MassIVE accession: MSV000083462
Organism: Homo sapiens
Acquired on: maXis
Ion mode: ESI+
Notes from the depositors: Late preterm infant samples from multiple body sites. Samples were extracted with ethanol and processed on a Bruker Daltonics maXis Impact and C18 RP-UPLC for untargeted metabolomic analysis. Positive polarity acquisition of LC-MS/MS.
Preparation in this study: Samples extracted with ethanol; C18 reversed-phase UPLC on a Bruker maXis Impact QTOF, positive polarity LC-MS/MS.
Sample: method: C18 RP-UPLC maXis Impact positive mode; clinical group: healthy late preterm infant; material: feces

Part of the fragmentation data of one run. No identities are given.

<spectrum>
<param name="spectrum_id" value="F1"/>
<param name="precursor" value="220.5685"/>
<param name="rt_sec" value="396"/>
<mz_array>77.0380 95.0480 105.0322 106.0348 150.9821 160.9859 168.9911 178.9982 197.0097 199.0090 215.0181 216.0222 217.0208</mz_array>
<intensity_array>0.13 0.13 0.91 0.05 0.22 0.11 0.12 0.73 0.77 0.05 1.00 0.10 0.05</intensity_array>
</spectrum>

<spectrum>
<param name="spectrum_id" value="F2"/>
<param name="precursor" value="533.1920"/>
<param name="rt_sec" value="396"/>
<mz_array>105.0318 106.0355 163.0720 164.0759 178.9992 197.0081 215.0187 359.0737 362.1209 363.1242 399.1034 503.1285 504.1316 505.1320 521.1395 522.1423 531.3558</mz_array>
<intensity_array>0.96 0.08 0.70 0.09 0.03 0.08 0.13 0.07 0.75 0.10 0.11 1.00 0.31 0.06 0.12 0.03 0.04</intensity_array>
</spectrum>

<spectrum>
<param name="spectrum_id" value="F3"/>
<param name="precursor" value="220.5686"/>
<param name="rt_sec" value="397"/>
<mz_array>77.0376 95.0474 105.0318 150.9818 160.9869 168.9905 178.9663 178.9987 197.0082 201.0015 215.0186 216.0201</mz_array>
<intensity_array>0.07 0.09 0.55 0.19 0.12 0.07 0.04 0.34 0.70 0.05 1.00 0.05</intensity_array>
</spectrum>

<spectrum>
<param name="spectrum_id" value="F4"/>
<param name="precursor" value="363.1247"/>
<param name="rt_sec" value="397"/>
<mz_array>105.0319 106.0350 160.9884 163.0722 164.0757 178.9974 197.0078 215.0179</mz_array>
<intensity_array>1.00 0.12 0.03 0.39 0.12 0.07 0.16 0.21</intensity_array>
</spectrum>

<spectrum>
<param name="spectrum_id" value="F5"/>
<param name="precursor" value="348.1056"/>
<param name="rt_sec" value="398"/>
<mz_array>105.0322 106.0351 149.0572 160.9902 163.0719 164.0762 165.0770 179.0000 197.0075 215.0179 216.0209 220.0239</mz_array>
<intensity_array>1.00 0.18 0.30 0.07 0.28 0.13 0.11 0.21 0.29 0.44 0.07 0.06</intensity_array>
</spectrum>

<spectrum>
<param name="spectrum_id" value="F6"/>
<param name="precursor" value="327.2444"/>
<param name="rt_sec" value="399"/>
<mz_array>81.0694 105.0328 119.0475 119.0823 137.0925 149.0602 156.9870 163.0737 195.0790 197.0097 215.0194 327.2444</mz_array>
<intensity_array>0.06 0.31 0.04 0.05 0.04 0.06 0.05 0.06 0.06 0.16 0.19 1.00</intensity_array>
</spectrum>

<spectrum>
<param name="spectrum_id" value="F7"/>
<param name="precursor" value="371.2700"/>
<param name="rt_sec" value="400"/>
<mz_array>105.0318 107.0845 149.0561 153.1236 163.0724 164.0788 165.1236 178.9965 371.2696</mz_array>
<intensity_array>0.16 0.01 0.05 0.02 0.04 0.02 0.01 0.02 1.00</intensity_array>
</spectrum>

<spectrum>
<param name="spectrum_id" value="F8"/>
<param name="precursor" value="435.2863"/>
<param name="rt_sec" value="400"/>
<mz_array>89.0588 101.0935 105.0326 107.0668 111.0416 127.0730 145.1196 149.0554 152.9912 155.0674 156.0715 157.0831 163.0717 163.1307 173.0756 180.9854 215.0188 217.1026 253.0829 255.1499 261.1287 266.2769 317.1905 433.2402 433.2835</mz_array>
<intensity_array>0.14 0.08 0.08 0.05 0.14 0.06 0.13 0.03 0.03 1.00 0.09 0.20 0.06 0.20 0.15 0.06 0.03 0.09 0.03 0.04 0.04 0.06 0.07 0.04 0.03</intensity_array>
</spectrum>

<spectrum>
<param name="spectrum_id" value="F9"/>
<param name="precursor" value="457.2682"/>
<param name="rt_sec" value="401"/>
<mz_array>149.0557 313.1531 454.1819 455.1917 457.2682</mz_array>
<intensity_array>0.01 0.01 0.05 0.01 1.00</intensity_array>
</spectrum>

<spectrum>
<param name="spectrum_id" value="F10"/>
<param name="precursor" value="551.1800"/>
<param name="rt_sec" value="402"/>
<mz_array>105.0318 149.0566 150.0599 193.0816</mz_array>
<intensity_array>0.11 1.00 0.10 0.07</intensity_array>
</spectrum>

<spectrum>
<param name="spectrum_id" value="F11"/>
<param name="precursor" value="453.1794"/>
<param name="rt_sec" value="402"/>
<mz_array>89.0578 95.0847 101.0929 105.0310 107.0652 111.0414 121.0622 145.1193 149.0564 150.0594 155.0672 156.0692 157.0818 163.1297 173.0764 175.1431 181.0343 215.0162 217.1030 255.1561 261.1296 267.0475 285.0508 295.0675 311.0380 313.1585 317.1890 318.1929 331.1462 332.1501 453.1797</mz_array>
<intensity_array>0.05 0.01 0.01 0.04 0.01 0.02 0.01 0.04 0.02 0.01 0.14 0.01 0.04 0.06 0.02 0.01 0.01 0.02 0.01 0.01 0.02 0.01 0.01 0.04 0.01 0.01 0.02 0.01 0.03 0.01 1.00</intensity_array>
</spectrum>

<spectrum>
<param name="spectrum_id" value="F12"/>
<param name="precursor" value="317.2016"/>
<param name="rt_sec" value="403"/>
<mz_array>105.0316 149.0564 150.0594</mz_array>
<intensity_array>0.39 1.00 0.11</intensity_array>
</spectrum>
